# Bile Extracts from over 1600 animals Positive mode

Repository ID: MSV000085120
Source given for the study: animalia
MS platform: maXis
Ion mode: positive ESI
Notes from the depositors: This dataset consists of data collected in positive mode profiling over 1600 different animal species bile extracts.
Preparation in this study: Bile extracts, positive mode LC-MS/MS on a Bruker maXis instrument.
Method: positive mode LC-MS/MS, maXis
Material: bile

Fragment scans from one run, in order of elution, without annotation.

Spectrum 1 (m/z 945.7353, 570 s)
146.9791 (254), 184.0738 (74), 265.2557 (45), 367.2109 (161), 395.2378 (65), 599.4882 (46), 600.5263 (49), 603.5563 (44), 619.4531 (43), 625.5093 (72), 626.5186 (42), 627.5341 (54), 661.4727 (44), 689.4866 (42), 690.4787 (64), 723.4669 (42), 723.5075 (105), 749.5089 (50), 750.5120 (42), 751.5193 (63), 752.5480 (51), 773.5143 (50), 782.5491 (160), 783.5832 (96), 802.5191 (68), 803.5457 (40), 808.5921 (201), 809.5768 (134), 810.5350 (74), 810.5952 (209), 811.5991 (134), 832.6128 (93), 942.8005 (51), 943.6678 (46), 943.7633 (54), 945.7379 (999)

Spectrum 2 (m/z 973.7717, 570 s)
146.9789 (230), 164.9923 (62), 184.0688 (97), 367.1668 (41), 381.2597 (128), 382.2558 (43), 427.2691 (46), 599.4508 (41), 599.4929 (78), 619.4598 (64), 650.5164 (121), 651.5140 (42), 675.5074 (63), 717.5243 (99), 723.4099 (53), 723.4922 (99), 724.5143 (57), 743.4348 (39), 743.4676 (56), 774.5203 (123), 780.5538 (43), 782.5105 (101), 782.5692 (333), 783.5502 (132), 783.5807 (143), 802.5098 (98), 802.5350 (110), 803.5403 (72), 832.5772 (65), 833.5328 (42), 833.5885 (98), 834.5847 (105), 835.4908 (38), 970.7922 (46), 971.7072 (59), 973.7709 (999)

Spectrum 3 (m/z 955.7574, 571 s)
146.9779 (35), 184.0692 (26), 290.0373 (10), 322.2375 (11), 335.2158 (193), 336.2189 (36), 337.2241 (9), 413.2593 (16), 577.5046 (11), 578.5114 (10), 619.4495 (11), 643.5399 (37), 644.4924 (10), 644.5413 (12), 649.5247 (25), 650.5236 (11), 657.5020 (65), 658.4940 (38), 659.5107 (15), 671.4723 (59), 672.4482 (13), 672.4883 (41), 673.4903 (12), 723.4883 (15), 743.4552 (16), 773.5104 (22), 774.5016 (10), 782.5281 (22), 782.5690 (38), 783.5708 (39), 784.5771 (10), 802.5149 (19), 832.5458 (21), 832.5936 (25), 833.5712 (12), 955.7570 (999)

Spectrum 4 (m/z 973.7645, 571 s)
146.9826 (203), 367.1530 (52), 381.2159 (45), 381.2592 (153), 382.2659 (47), 577.5159 (71), 599.4811 (105), 619.4534 (90), 649.4484 (65), 649.5215 (65), 650.4714 (62), 650.5225 (93), 717.5286 (93), 721.4847 (77), 723.4805 (169), 743.4647 (108), 774.5237 (53), 775.4418 (48), 782.5597 (367), 783.5784 (146), 784.5622 (47), 802.4744 (85), 802.5381 (132), 804.5281 (48), 808.5795 (52), 809.5431 (43), 832.5815 (57), 833.5832 (104), 834.4319 (40), 834.6019 (102), 841.5128 (57), 846.5775 (48), 970.7998 (48), 971.6967 (60), 971.7502 (55), 973.7709 (999)

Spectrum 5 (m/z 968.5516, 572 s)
146.9811 (489), 147.9862 (102), 164.9953 (65), 313.2628 (70), 599.4954 (134), 619.4501 (71), 619.4838 (61), 620.4479 (102), 627.5541 (123), 646.4565 (60), 649.4004 (67), 649.5171 (599), 650.4232 (58), 650.5157 (198), 723.5010 (150), 743.4616 (144), 773.3871 (58), 773.5139 (410), 774.4413 (158), 774.5078 (270), 775.4763 (61), 775.5347 (92), 781.4088 (59), 782.4783 (126), 782.5685 (183), 783.5540 (131), 783.6157 (104), 802.5393 (191), 803.5416 (168), 804.5436 (58), 832.4244 (88), 832.5869 (999), 833.5906 (519), 834.5562 (91), 965.6749 (67), 965.7236 (91)

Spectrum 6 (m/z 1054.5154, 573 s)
146.9733 (126), 164.9797 (44), 184.0722 (93), 577.5176 (56), 599.4523 (67), 599.5080 (120), 600.4981 (44), 619.4615 (52), 620.4462 (41), 625.5247 (53), 723.4628 (117), 723.5020 (144), 724.3873 (53), 724.4595 (88), 724.5004 (130), 725.4838 (65), 725.5345 (41), 743.4476 (44), 744.4614 (45), 780.5591 (73), 782.4197 (69), 782.5693 (999), 783.4445 (66), 783.5771 (431), 784.5676 (140), 802.4011 (49), 802.5179 (101), 803.5355 (83), 804.5089 (51), 808.5677 (44), 832.5120 (61), 832.5760 (71), 833.5430 (44), 833.5964 (74), 848.6129 (45), 850.5967 (53)

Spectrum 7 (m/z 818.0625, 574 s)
100.1051 (75), 146.9825 (259), 184.0727 (999), 185.0742 (128), 186.0736 (49), 599.5252 (58), 600.5031 (52), 609.4894 (47), 619.4568 (126), 620.4540 (55), 620.4869 (53), 649.5210 (152), 650.4833 (61), 650.5336 (57), 694.4246 (44), 723.4867 (62), 724.5165 (46), 743.3969 (48), 743.4669 (146), 756.4725 (65), 759.4992 (50), 761.4904 (44), 773.3961 (56), 773.5150 (173), 774.5101 (94), 782.5017 (90), 782.5647 (262), 783.5734 (94), 784.5110 (53), 802.5399 (327), 803.5153 (100), 808.5848 (43), 810.5726 (92), 814.5311 (128), 815.5431 (107), 816.5474 (68)

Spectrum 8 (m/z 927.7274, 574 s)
146.9789 (94), 184.0726 (49), 206.0127 (15), 349.1957 (302), 350.2047 (60), 599.4991 (28), 600.5083 (14), 619.4592 (33), 620.4625 (28), 643.3342 (14), 643.4523 (48), 644.4482 (28), 671.4347 (27), 671.4872 (53), 672.4927 (15), 673.5031 (16), 675.5330 (26), 723.4928 (29), 724.4648 (15), 743.4612 (43), 744.4540 (30), 782.4470 (25), 782.5633 (62), 783.5790 (30), 797.5137 (13), 802.4495 (21), 802.5148 (61), 802.5552 (59), 803.4665 (18), 803.5378 (59), 804.5273 (14), 858.6064 (25), 859.6063 (16), 860.5030 (19), 860.6065 (14), 927.7294 (999)

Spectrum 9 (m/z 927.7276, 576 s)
146.9822 (48), 164.9883 (15), 184.0733 (22), 313.2903 (12), 349.1373 (26), 349.1953 (233), 350.2015 (37), 563.4264 (17), 597.4991 (12), 599.4772 (14), 599.5123 (27), 619.4080 (21), 619.4570 (26), 620.4971 (15), 643.4488 (65), 644.4582 (26), 671.4042 (14), 671.4799 (62), 672.4823 (23), 673.5006 (26), 675.5427 (13), 723.4821 (18), 743.4493 (27), 743.4730 (32), 744.4536 (16), 782.4803 (12), 782.5579 (43), 783.5724 (12), 800.5436 (17), 802.5430 (40), 803.5519 (24), 858.6031 (27), 859.5984 (17), 860.6171 (12), 861.6134 (18), 927.7298 (999)

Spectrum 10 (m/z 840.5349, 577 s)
101.1100 (50), 109.1025 (52), 146.9793 (643), 164.9958 (58), 177.0497 (58), 184.0739 (999), 185.0766 (92), 186.0732 (77), 212.1064 (680), 213.1062 (71), 216.9036 (52), 577.5255 (69), 578.5195 (110), 599.5008 (308), 600.5021 (81), 603.5328 (49), 649.5302 (81), 650.5272 (72), 657.4487 (60), 659.5023 (121), 723.4837 (211), 724.4991 (158), 773.5234 (51), 778.6125 (50), 782.4345 (96), 782.4940 (143), 782.5637 (450), 783.4282 (64), 783.4898 (139), 783.5779 (166), 784.5837 (91), 802.5269 (56), 803.5200 (101), 836.6381 (57), 837.6359 (58), 840.5442 (74)

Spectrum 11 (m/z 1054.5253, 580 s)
146.9695 (71), 577.4274 (46), 599.4239 (45), 599.4971 (129), 600.4745 (61), 723.3538 (51), 723.5016 (302), 724.4962 (80), 773.4873 (43), 780.5614 (71), 781.5374 (46), 782.4107 (75), 782.5694 (999), 783.4332 (80), 783.5336 (315), 783.5737 (452), 784.4487 (50), 784.5856 (119), 802.4952 (115), 802.5319 (121), 803.5305 (56), 805.5394 (44), 832.5848 (109), 833.6100 (51), 834.5906 (51), 850.5630 (98), 919.5360 (40)

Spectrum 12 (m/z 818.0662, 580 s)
100.1140 (94), 146.9826 (459), 184.0294 (110), 184.0724 (999), 185.0664 (82), 186.0781 (74), 198.0974 (56), 599.4846 (110), 619.4598 (136), 627.5164 (53), 631.4829 (115), 649.5182 (80), 650.5137 (60), 723.4903 (63), 724.4942 (65), 743.4630 (131), 744.4716 (66), 752.5276 (109), 759.5230 (79), 760.5009 (57), 773.4762 (54), 773.5157 (76), 774.5037 (65), 782.5275 (125), 782.5648 (149), 783.5112 (56), 783.5705 (132), 802.5362 (291), 803.4802 (54), 803.5419 (119), 804.5160 (55), 804.5607 (53), 808.5860 (90), 814.4997 (77), 814.5449 (124), 815.5458 (88)

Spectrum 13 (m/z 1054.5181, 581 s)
146.9847 (166), 184.0668 (136), 577.5226 (45), 599.5001 (145), 600.5024 (118), 619.4542 (85), 649.5141 (94), 721.4164 (47), 723.4842 (191), 724.4373 (55), 724.4901 (118), 773.5146 (46), 780.5413 (43), 782.3619 (55), 782.4446 (62), 782.5657 (999), 783.5651 (392), 784.5007 (49), 784.5916 (125), 785.5681 (57), 802.5395 (116), 810.6014 (52), 833.5800 (94), 850.4988 (45), 850.5502 (42), 851.5591 (55)

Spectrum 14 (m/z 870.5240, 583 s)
117.0683 (44), 146.9819 (822), 159.1164 (45), 184.0747 (94), 185.1223 (41), 200.9545 (42), 313.2688 (65), 441.2539 (51), 487.2311 (68), 500.3217 (44), 597.4841 (174), 598.4943 (103), 600.5012 (44), 619.4738 (999), 620.3779 (47), 620.4747 (395), 621.4485 (113), 685.5054 (47), 743.4617 (771), 744.3251 (43), 744.4711 (334), 745.4803 (101), 782.5638 (97), 783.5742 (46), 802.3861 (87), 802.5317 (998), 803.3682 (45), 803.5330 (459), 804.4927 (45), 804.5494 (250), 804.6578 (41), 810.5869 (45), 868.7520 (43)

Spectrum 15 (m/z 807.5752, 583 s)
146.9815 (172), 184.0731 (999), 185.0747 (57), 413.2626 (63), 620.4688 (76), 621.4750 (45), 625.5150 (76), 627.5264 (42), 744.4594 (50), 745.4705 (45), 749.5038 (127), 750.5164 (52), 751.5266 (48), 782.5734 (46), 803.5417 (93), 804.5425 (72)

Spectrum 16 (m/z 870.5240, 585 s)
109.1090 (47), 146.9813 (659), 181.0290 (44), 184.0711 (55), 226.9520 (56), 239.2376 (58), 313.2698 (80), 487.2124 (41), 546.2786 (46), 597.4828 (146), 598.4915 (92), 599.5088 (74), 619.4681 (931), 620.3445 (40), 620.3964 (80), 620.4664 (474), 621.4410 (67), 621.4769 (140), 743.4590 (710), 744.3745 (51), 744.4665 (325), 745.4670 (154), 751.5118 (44), 802.2814 (52), 802.3654 (49), 802.5357 (999), 803.5391 (453), 804.4688 (52), 804.5353 (175), 810.5951 (91)

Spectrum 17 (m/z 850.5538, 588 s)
146.9809 (769), 164.9917 (46), 577.5172 (234), 578.5237 (118), 599.4985 (482), 600.5002 (150), 723.4938 (485), 724.4935 (210), 725.5121 (43), 782.5693 (999), 783.5714 (365), 784.4980 (45), 784.5724 (124)

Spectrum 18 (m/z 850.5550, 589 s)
146.9819 (972), 164.9926 (78), 467.2551 (64), 577.5181 (308), 578.5210 (120), 599.4990 (434), 600.5017 (213), 601.5038 (53), 723.4969 (549), 724.4924 (206), 725.4969 (45), 780.5523 (44), 782.5657 (999), 783.5723 (483), 784.5782 (126)

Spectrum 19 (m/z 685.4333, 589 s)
226.9539 (7), 685.4350 (999)

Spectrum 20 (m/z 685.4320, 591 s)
685.4313 (999)

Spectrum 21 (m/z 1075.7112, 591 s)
146.9874 (43), 413.2635 (538), 414.2670 (165), 415.2822 (52), 619.4658 (49), 685.4326 (999), 686.2898 (43), 686.4344 (442), 687.4451 (76), 782.5562 (89), 783.5614 (69), 802.5217 (261), 803.5200 (96), 808.5795 (44), 832.6031 (42)

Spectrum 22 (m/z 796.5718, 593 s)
100.1108 (122), 146.9819 (410), 184.0249 (64), 184.0725 (999), 185.0760 (58), 577.4989 (42), 599.4910 (127), 600.5156 (73), 611.5007 (66), 619.4531 (78), 620.4724 (46), 625.5190 (61), 723.4870 (128), 724.4896 (121), 725.5135 (59), 735.4782 (73), 739.4633 (47), 743.4651 (99), 744.4742 (73), 749.5129 (109), 751.4965 (48), 760.5906 (68), 782.5636 (328), 783.4821 (54), 783.5647 (148), 784.5670 (86), 794.5663 (157), 796.5743 (92)

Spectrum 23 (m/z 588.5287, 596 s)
185.0491 (18), 588.5294 (999)

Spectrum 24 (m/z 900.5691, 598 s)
146.9795 (445), 164.9958 (110), 203.1795 (44), 226.9500 (62), 341.2907 (57), 353.2129 (45), 489.2407 (66), 506.3431 (43), 627.5329 (71), 628.5333 (42), 645.4478 (57), 645.4895 (76), 646.4883 (64), 647.5007 (84), 649.3633 (59), 649.5194 (599), 650.5214 (225), 651.5248 (95), 769.4432 (53), 769.4937 (54), 770.4597 (82), 773.3970 (81), 773.4572 (139), 773.5117 (480), 774.4944 (208), 775.5244 (44), 782.5548 (68), 783.5765 (54), 828.5559 (89), 829.5488 (47), 830.5562 (45), 832.5791 (999), 833.4663 (79), 833.5941 (374), 834.5005 (54), 834.5758 (173)

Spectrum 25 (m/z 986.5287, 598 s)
146.9807 (229), 158.9605 (41), 577.4801 (47), 577.5161 (78), 599.4191 (43), 599.5073 (153), 600.5032 (155), 685.5367 (41), 723.4894 (207), 724.4929 (107), 725.5136 (53), 782.5666 (999), 783.5739 (423), 784.5034 (43), 784.5641 (151), 802.5597 (58), 832.5821 (50), 850.5576 (73), 983.7787 (233), 984.7878 (182)

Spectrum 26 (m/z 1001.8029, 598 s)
146.9769 (99), 335.2141 (33), 381.2558 (84), 382.2481 (43), 577.5146 (33), 599.4883 (46), 619.4672 (80), 620.4626 (39), 661.5511 (44), 689.5464 (30), 703.5786 (42), 704.5571 (41), 717.5098 (42), 723.4399 (42), 723.4966 (45), 743.4834 (65), 782.4794 (43), 782.5568 (143), 783.5587 (112), 802.4097 (37), 802.4579 (39), 802.5359 (176), 803.4807 (59), 803.5477 (68), 808.5711 (44), 808.6098 (64), 810.5983 (37), 832.5965 (50), 868.5437 (31), 960.8013 (63), 997.7128 (50), 998.6934 (40), 998.7792 (37), 999.7413 (97), 999.7889 (62), 1001.8024 (999)

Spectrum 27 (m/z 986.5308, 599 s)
146.9827 (363), 577.5114 (40), 599.5015 (171), 600.5093 (131), 657.5161 (55), 685.5349 (46), 686.5471 (41), 723.4888 (444), 724.4910 (86), 725.5086 (49), 773.5306 (42), 782.4229 (83), 782.5674 (999), 783.5737 (368), 784.4821 (53), 784.5742 (98), 802.5393 (70), 850.5502 (65), 983.7814 (261), 984.8024 (210)

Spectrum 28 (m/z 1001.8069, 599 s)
146.9805 (121), 226.9531 (52), 379.1629 (37), 381.2625 (126), 382.2587 (55), 597.4843 (38), 619.4652 (106), 620.5025 (37), 649.5139 (56), 723.4866 (60), 723.5498 (38), 743.4075 (60), 743.4560 (96), 773.5098 (38), 782.4519 (39), 782.5519 (163), 782.5798 (143), 783.5684 (118), 802.4013 (45), 802.5471 (259), 803.5507 (78), 808.5580 (42), 808.5962 (42), 809.5791 (38), 810.5949 (47), 811.5673 (41), 832.5767 (62), 833.5521 (34), 833.5995 (44), 834.6194 (41), 960.7871 (51), 961.7681 (37), 997.7591 (58), 998.7596 (59), 999.7482 (108), 1001.8018 (999)

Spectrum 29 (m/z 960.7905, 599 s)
146.9792 (113), 164.9908 (46), 184.0722 (45), 299.1810 (43), 335.1894 (55), 335.2157 (72), 336.2354 (45), 339.2467 (50), 599.5030 (40), 643.5041 (74), 645.4723 (69), 649.5225 (62), 650.5333 (52), 661.5325 (100), 662.5612 (49), 671.4886 (42), 673.4806 (40), 675.5092 (73), 723.4673 (45), 723.5111 (40), 724.5076 (44), 743.4732 (41), 773.5195 (39), 782.5798 (183), 783.5732 (66), 802.5240 (78), 828.5699 (98), 832.5886 (118), 833.6003 (51), 955.7728 (53), 956.7686 (587), 957.6077 (43), 957.7689 (381), 958.7085 (101), 958.7744 (191), 960.7923 (999)

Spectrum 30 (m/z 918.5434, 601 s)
109.1016 (50), 146.9544 (107), 146.9817 (814), 164.9899 (64), 184.0768 (41), 577.5254 (235), 578.5207 (94), 599.5004 (463), 600.4979 (240), 601.5066 (87), 650.5212 (47), 723.3659 (52), 723.4897 (564), 724.5041 (202), 725.4872 (63), 780.5443 (41), 782.5660 (999), 783.4631 (74), 783.5643 (519), 784.5081 (46), 784.5840 (127), 802.5498 (54)

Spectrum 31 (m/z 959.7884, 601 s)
146.9781 (36), 321.1990 (21), 335.2182 (76), 336.2211 (26), 339.2533 (29), 381.2329 (19), 599.5082 (24), 643.4981 (36), 643.5389 (45), 649.5182 (29), 657.5132 (21), 658.5234 (22), 661.4642 (25), 661.5193 (40), 662.5384 (26), 663.5446 (24), 671.4910 (34), 672.4890 (39), 675.5230 (79), 723.4858 (29), 752.5007 (20), 773.5233 (21), 774.5097 (24), 782.5743 (64), 783.5728 (46), 802.5302 (53), 803.5270 (20), 828.5507 (24), 832.5881 (46), 833.6147 (22), 955.7623 (306), 956.5514 (20), 956.6037 (45), 956.7573 (390), 957.7625 (197), 959.7889 (999)

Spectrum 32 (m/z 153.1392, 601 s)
96.0803 (132), 125.1037 (91), 136.1174 (46), 153.1365 (999)

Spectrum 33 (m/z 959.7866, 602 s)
146.9794 (54), 335.2127 (52), 336.2162 (24), 339.2313 (27), 385.1716 (16), 413.2552 (26), 495.4167 (17), 643.4628 (16), 643.5218 (35), 644.5369 (26), 657.5027 (18), 658.5009 (28), 661.5421 (52), 662.5391 (38), 671.4109 (17), 671.4819 (32), 672.4890 (17), 675.4835 (36), 676.5284 (21), 769.4837 (18), 782.5740 (37), 783.5460 (17), 802.4953 (17), 802.5378 (18), 808.5956 (17), 828.5029 (18), 828.5574 (18), 832.5759 (44), 833.5423 (19), 955.5814 (17), 955.6343 (24), 955.7614 (205), 956.7603 (298), 957.6064 (16), 957.7753 (137), 959.7896 (999)

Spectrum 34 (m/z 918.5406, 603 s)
146.9815 (611), 164.9943 (66), 226.9506 (44), 577.5128 (130), 578.5087 (54), 599.4973 (372), 600.5032 (131), 601.5032 (57), 723.4935 (422), 724.4930 (239), 725.5034 (65), 782.4008 (41), 782.5627 (999), 783.5668 (500), 784.5137 (54), 784.5676 (129)

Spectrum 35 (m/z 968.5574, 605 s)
146.9826 (498), 164.9932 (114), 226.9417 (70), 386.1716 (64), 627.5296 (111), 628.5384 (63), 645.4847 (97), 646.5108 (71), 649.5203 (554), 650.5204 (250), 651.5244 (87), 723.4938 (75), 743.4807 (76), 769.4680 (101), 773.5066 (428), 774.4245 (97), 774.5159 (184), 775.5134 (170), 782.5657 (174), 783.5491 (101), 802.5362 (75), 828.5466 (72), 829.5612 (72), 830.5065 (74), 830.5824 (99), 831.6049 (63), 832.3951 (90), 832.5885 (999), 833.5867 (430), 834.5912 (149), 928.7239 (73), 964.6152 (92), 964.7225 (330), 965.4990 (100), 965.7083 (840), 966.7001 (278)

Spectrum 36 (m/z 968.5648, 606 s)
146.9825 (473), 147.9852 (82), 226.9548 (77), 264.2627 (80), 341.2825 (66), 385.1736 (91), 387.1736 (99), 489.2349 (71), 599.4703 (75), 627.5334 (65), 628.5182 (78), 645.4941 (112), 646.5018 (71), 649.5110 (555), 650.5198 (174), 723.4978 (145), 769.5118 (68), 773.5178 (407), 774.4702 (106), 774.5127 (229), 782.5877 (214), 802.5574 (103), 803.5423 (72), 828.5501 (129), 832.4402 (98), 832.5823 (999), 833.5946 (390), 834.5850 (132), 927.7295 (70), 928.6718 (90), 929.7407 (79), 964.6632 (203), 964.7130 (323), 965.5997 (111), 965.7067 (614), 966.7079 (340)

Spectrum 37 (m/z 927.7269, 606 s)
146.9312 (29), 146.9814 (156), 184.0715 (91), 226.9507 (71), 349.1977 (270), 353.2289 (51), 415.2840 (30), 577.4647 (28), 619.4667 (103), 643.4429 (61), 644.4388 (41), 647.4836 (29), 649.5315 (51), 671.5021 (43), 673.5071 (48), 675.5283 (43), 723.4988 (48), 724.5023 (40), 743.4777 (35), 775.4645 (32), 782.4908 (71), 782.5523 (90), 783.5518 (35), 790.5532 (42), 799.5251 (45), 800.5142 (31), 802.5381 (120), 803.5446 (95), 856.6075 (33), 858.5605 (43), 858.6046 (70), 859.5967 (39), 923.6985 (42), 924.6548 (39), 924.7321 (42), 927.7316 (999)

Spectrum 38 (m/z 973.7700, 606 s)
146.9799 (300), 226.9453 (52), 264.2565 (76), 265.2757 (74), 313.2280 (51), 381.2483 (72), 395.2467 (130), 413.2667 (51), 577.5086 (65), 599.4950 (54), 619.4792 (92), 645.4966 (74), 649.5153 (75), 689.4990 (91), 717.5309 (71), 723.3685 (89), 723.4724 (124), 723.5001 (123), 744.5135 (72), 773.4634 (74), 774.5096 (104), 782.4907 (93), 782.5702 (402), 783.5696 (254), 802.5458 (57), 808.5742 (92), 810.6024 (55), 832.5258 (59), 832.6070 (72), 833.5727 (153), 834.5757 (96), 969.7543 (86), 970.7343 (54), 971.5869 (54), 971.7380 (85), 973.7725 (999)

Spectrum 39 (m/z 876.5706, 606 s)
146.9444 (79), 146.9815 (999), 164.9862 (59), 184.0715 (94), 226.9489 (119), 298.1605 (62), 603.5086 (120), 604.5126 (76), 605.5568 (128), 621.4868 (88), 624.5140 (101), 625.5131 (290), 626.4731 (66), 626.5201 (114), 627.4848 (90), 627.5335 (203), 723.4800 (111), 723.5147 (109), 747.4952 (100), 749.3470 (65), 749.5228 (513), 750.4764 (92), 751.5253 (255), 782.5587 (73), 784.5676 (63), 804.5491 (67), 808.3754 (67), 808.5311 (361), 808.5842 (489), 809.5956 (166), 810.5397 (190), 810.6014 (387), 811.5083 (64), 811.5917 (266), 812.5958 (83), 832.5936 (119)

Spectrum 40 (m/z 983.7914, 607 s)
146.9827 (328), 164.9895 (46), 413.2616 (92), 577.5032 (42), 599.4882 (132), 600.4981 (72), 723.4954 (339), 724.4209 (45), 724.5040 (115), 780.5513 (64), 782.3381 (54), 782.5696 (999), 783.5711 (378), 784.5664 (57), 802.4956 (47), 802.5358 (69), 832.5926 (48), 850.5256 (40), 981.7398 (62), 983.7972 (299)
